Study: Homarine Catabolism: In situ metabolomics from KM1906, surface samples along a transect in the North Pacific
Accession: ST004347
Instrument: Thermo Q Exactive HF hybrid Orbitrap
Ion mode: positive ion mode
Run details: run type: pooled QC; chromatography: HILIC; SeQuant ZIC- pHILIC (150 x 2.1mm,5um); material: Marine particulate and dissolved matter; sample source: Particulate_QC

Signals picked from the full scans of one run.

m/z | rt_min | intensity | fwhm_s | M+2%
114.092 | 2.16 | 2.1e6 | 9 | -
212.149 | 2.16 | 4.9e5 | 6 | -
113.108 | 2.20 | 1.8e6 | 340 | -
132.102 | 2.20 | 3.4e5 | 63 | -
183.102 | 2.22 | 2.9e5 | 12 | -
246.170 | 2.22 | 2.2e5 | 13 | -
295.166 | 2.23 | 3.3e5 | 8 | -
202.180 | 2.25 | 1.2e6 | 7 | -
239.139 | 2.27 | 9.9e5 | 7 | -
227.176 | 2.27 | 7.3e5 | 6 | -
284.197 | 2.27 | 6.9e5 | 7 | -
237.124 | 2.27 | 6.0e5 | 6 | 5
178.086 | 2.27 | 3.9e5 | 4 | -
229.155 | 2.27 | 3.0e5 | 10 | -
91.055 | 2.27 | 2.3e5 | 24 | -
274.176 | 2.27 | 2.3e5 | 6 | -
151.097 | 2.28 | 3.0e6 | 4 | 2
203.139 | 2.28 | 2.1e6 | 5 | 2
182.118 | 2.28 | 1.5e6 | 15 | -
168.123 | 2.28 | 1.2e6 | 4 | -
233.150 | 2.28 | 5.8e5 | 5 | -
100.076 | 2.28 | 5.3e5 | 30 | -
284.149 | 2.28 | 4.4e5 | 4 | -
89.060 | 2.28 | 2.8e5 | 4 | -
329.135 | 2.28 | 2.5e5 | 4 | -
281.150 | 2.28 | 2.3e5 | 5 | -
247.167 | 2.30 | 2.8e6 | 6 | -
124.087 | 2.30 | 2.1e6 | 6 | 1
200.128 | 2.30 | 3.5e5 | 22 | -
314.185 | 2.30 | 3.2e5 | 5 | -
206.139 | 2.30 | 2.2e5 | 6 | -
170.118 | 2.31 | 4.1e5 | 7 | -
188.128 | 2.31 | 3.2e5 | 7 | -
233.186 | 2.31 | 2.6e5 | 5 | -
189.124 | 2.31 | 2.3e5 | 14 | -
190.073 | 2.31 | 2.3e5 | 13 | -
86.061 | 2.33 | 3.3e5 | 34 | -
125.071 | 2.36 | 4.3e5 | 14 | -
62.061 | 2.39 | 3.0e5 | 119 | -
144.982 | 2.52 | 9.8e5 | 194 | 44
124.087 | 2.52 | 3.8e5 | 5 | -
79.022 | 2.53 | 3.7e5 | 19 | -
260.113 | 2.58 | 3.5e6 | 34 | 1
123.056 | 2.64 | 4.3e5 | 22 | -
132.102 | 2.84 | 3.0e5 | 31 | -
100.076 | 3.32 | 2.6e5 | 30 | -
189.124 | 3.36 | 2.8e5 | 44 | -
139.050 | 3.40 | 2.4e5 | 38 | -
207.018 | 3.41 | 2.3e5 | 329 | -
132.102 | 3.43 | 3.2e5 | 15 | -
171.085 | 3.49 | 1.6e6 | 19 | -
115.123 | 3.49 | 2.9e5 | 38 | -
153.074 | 3.50 | 7.8e5 | 20 | -
121.040 | 3.50 | 3.5e5 | 36 | -
252.109 | 3.61 | 8.2e6 | 27 | 1
136.062 | 3.61 | 2.2e6 | 28 | -
87.092 | 3.62 | 2.5e5 | 10 | -
124.040 | 3.68 | 2.3e6 | 39 | -
132.102 | 3.68 | 3.0e5 | 71 | -
214.065 | 3.70 | 7.3e5 | 51 | -
150.113 | 3.70 | 4.6e5 | 18 | -
219.134 | 3.73 | 2.3e5 | 36 | -
260.161 | 3.79 | 2.7e5 | 52 | -
181.128 | 3.84 | 3.9e5 | 7 | -
118.123 | 3.90 | 2.2e5 | 27 | -
115.123 | 4.24 | 2.7e5 | 15 | -
383.153 | 4.32 | 4.1e5 | 35 | -
115.123 | 4.45 | 2.5e5 | 22 | -
139.123 | 4.51 | 3.3e5 | 60 | -
87.092 | 4.51 | 2.4e5 | 15 | -
563.143 | 4.54 | 3.4e5 | 24 | -
518.085 | 4.56 | 2.5e5 | 23 | -
268.104 | 4.57 | 2.3e7 | 28 | -
273.089 | 4.57 | 1.2e6 | 28 | -
72.082 | 4.57 | 3.6e5 | 8 | -
269.101 | 4.57 | 2.7e5 | 28 | -
96.081 | 4.59 | 4.6e5 | 169 | -
87.092 | 4.66 | 2.2e5 | 10 | -
72.082 | 4.70 | 4.0e5 | 14 | -
116.107 | 4.74 | 3.3e5 | 169 | -
181.102 | 4.78 | 3.2e5 | 39 | -
139.123 | 4.78 | 3.1e5 | 13 | -
431.101 | 4.81 | 2.2e5 | 22 | -
136.062 | 4.82 | 1.7e7 | 22 | -
386.043 | 4.82 | 3.9e5 | 21 | -
137.059 | 4.84 | 3.0e5 | 18 | -
112.062 | 4.90 | 2.3e5 | 14 | -
102.092 | 4.90 | 2.2e5 | 437 | -
87.092 | 4.90 | 2.2e5 | 10 | -
100.076 | 4.91 | 2.8e5 | 95 | -
70.066 | 4.98 | 2.5e5 | 25 | -
70.066 | 5.02 | 2.3e5 | 7 | -
120.081 | 5.07 | 1.6e6 | 35 | -
166.086 | 5.13 | 1.9e6 | 36 | -
126.066 | 5.15 | 2.4e5 | 14 | -
132.102 | 5.19 | 2.5e5 | 29 | -
174.137 | 5.21 | 2.2e5 | 35 | -
196.083 | 5.36 | 8.4e5 | 25 | -
92.037 | 5.39 | 1.2e6 | 491 | -
199.111 | 5.44 | 6.5e5 | 18 | -
